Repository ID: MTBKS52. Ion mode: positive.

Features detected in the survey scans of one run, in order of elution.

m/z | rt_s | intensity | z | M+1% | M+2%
145.959 | 641 | 9.7e0 | - | - | -
141.986 | 641 | 1.6e1 | - | - | -
186.961 | 642 | 3.3e1 | - | - | -
128.953 | 643 | 3.8e1 | - | - | -
115.966 | 643 | 2.3e1 | - | - | -
112.517 | 643 | 1.2e1 | - | - | -
540.305 | 643 | 2.6e1 | 1 | 41 | -
492.272 | 644 | 3.5e1 | - | - | -
140.995 | 644 | 1.1e1 | - | - | -
144.987 | 644 | 9.1e0 | - | - | -
111.981 | 645 | 1.5e1 | - | - | -
130.967 | 646 | 3.2e1 | - | - | -
115.970 | 647 | 2.3e1 | 1 | 9 | -
241.890 | 649 | 1.6e1 | - | - | -
141.959 | 649 | 4.6e1 | - | - | -
141.964 | 650 | 4.9e1 | - | - | -
520.262 | 650 | 4.5e1 | - | - | -
111.985 | 651 | 1.9e1 | - | - | -
186.959 | 651 | 3.6e1 | - | - | -
184.987 | 652 | 2.8e1 | - | - | -
158.001 | 652 | 1.4e1 | - | - | -
113.017 | 652 | 1.2e1 | - | - | -
518.324 | 652 | 9.1e0 | - | - | -
112.516 | 653 | 1.4e1 | - | - | -
145.959 | 653 | 1.2e1 | - | - | -
100.009 | 653 | 9.1e0 | - | - | -
112.960 | 654 | 1.3e1 | - | - | -
169.982 | 654 | 1.2e1 | - | - | -
143.961 | 655 | 2.3e1 | - | - | -
140.996 | 655 | 1.4e1 | - | - | -
223.992 | 656 | 1.0e1 | - | - | -
100.013 | 656 | 9.1e0 | - | - | -
141.959 | 657 | 3.4e1 | - | - | -
171.992 | 657 | 1.1e1 | - | - | -
113.014 | 658 | 1.6e1 | - | - | -
595.292 | 659 | 1.5e1 | - | - | -
115.969 | 661 | 1.7e1 | - | - | -
112.957 | 662 | 1.1e1 | - | - | -
141.958 | 662 | 4.8e1 | - | - | -
154.989 | 662 | 1.4e1 | - | - | -
337.181 | 664 | 5.3e1 | 1 | 23 | -
241.887 | 664 | 1.6e1 | - | - | -
171.999 | 664 | 9.1e0 | - | - | -
346.235 | 664 | 1.3e1 | - | - | -
271.208 | 664 | 1.0e1 | - | - | -
130.967 | 665 | 3.0e1 | - | - | -
360.257 | 665 | 1.8e1 | - | - | -
165.990 | 665 | 1.1e1 | - | - | -
278.228 | 666 | 2.6e1 | - | - | -
368.153 | 666 | 1.1e1 | - | - | -
355.288 | 666 | 1.1e1 | - | - | -
169.977 | 666 | 9.1e0 | - | - | -
186.960 | 668 | 3.6e1 | - | - | -
559.183 | 669 | 1.0e1 | - | - | -
143.964 | 669 | 1.9e1 | - | - | -
487.243 | 670 | 3.4e1 | - | - | -
469.231 | 670 | 2.2e1 | - | - | -
154.989 | 670 | 1.9e1 | - | - | -
506.272 | 670 | 1.2e1 | - | - | -
141.963 | 671 | 4.4e1 | - | - | -
112.518 | 671 | 1.6e1 | - | - | -
113.016 | 671 | 1.4e1 | - | - | -
117.962 | 671 | 1.2e1 | - | - | -
102.034 | 672 | 9.1e0 | - | - | -
111.984 | 672 | 1.4e1 | - | - | -
117.966 | 673 | 1.0e1 | - | - | -
577.195 | 673 | 9.1e0 | - | - | -
184.991 | 674 | 2.3e1 | - | - | -
412.201 | 676 | 2.3e1 | - | - | -
288.632 | 676 | 1.7e1 | - | - | -
140.998 | 676 | 1.2e1 | - | - | -
452.244 | 676 | 4.8e1 | - | - | -
412.210 | 676 | 2.6e1 | - | - | -
287.630 | 676 | 2.2e1 | - | - | -
110.018 | 678 | 3.8e1 | - | - | -
154.993 | 678 | 1.6e1 | - | - | -
100.013 | 678 | 1.0e1 | - | - | -
601.269 | 679 | 5.3e1 | 1 | 52 | -
596.301 | 679 | 2.6e1 | - | - | -
184.986 | 679 | 2.6e1 | - | - | -
636.214 | 679 | 2.4e1 | - | - | -
561.270 | 680 | 4.7e1 | 1 | 26 | -
632.196 | 680 | 3.1e1 | - | - | -
115.965 | 680 | 2.9e1 | - | - | -
638.203 | 680 | 1.1e1 | - | - | -
139.024 | 680 | 9.1e0 | - | - | -
111.521 | 681 | 2.0e1 | - | - | -
497.313 | 681 | 4.4e1 | - | - | -
111.984 | 681 | 1.5e1 | - | - | -
537.307 | 682 | 5.3e1 | - | - | -
337.271 | 682 | 3.3e1 | - | - | -
241.888 | 683 | 1.9e1 | - | - | -
701.384 | 683 | 1.8e1 | - | - | -
154.989 | 685 | 1.6e1 | - | - | -
128.953 | 685 | 2.7e1 | - | - | -
110.017 | 685 | 2.4e1 | - | - | -
186.958 | 686 | 3.5e1 | - | - | -
112.957 | 686 | 1.1e1 | - | - | -
141.960 | 686 | 3.8e1 | - | - | -
101.068 | 686 | 1.5e1 | - | - | -
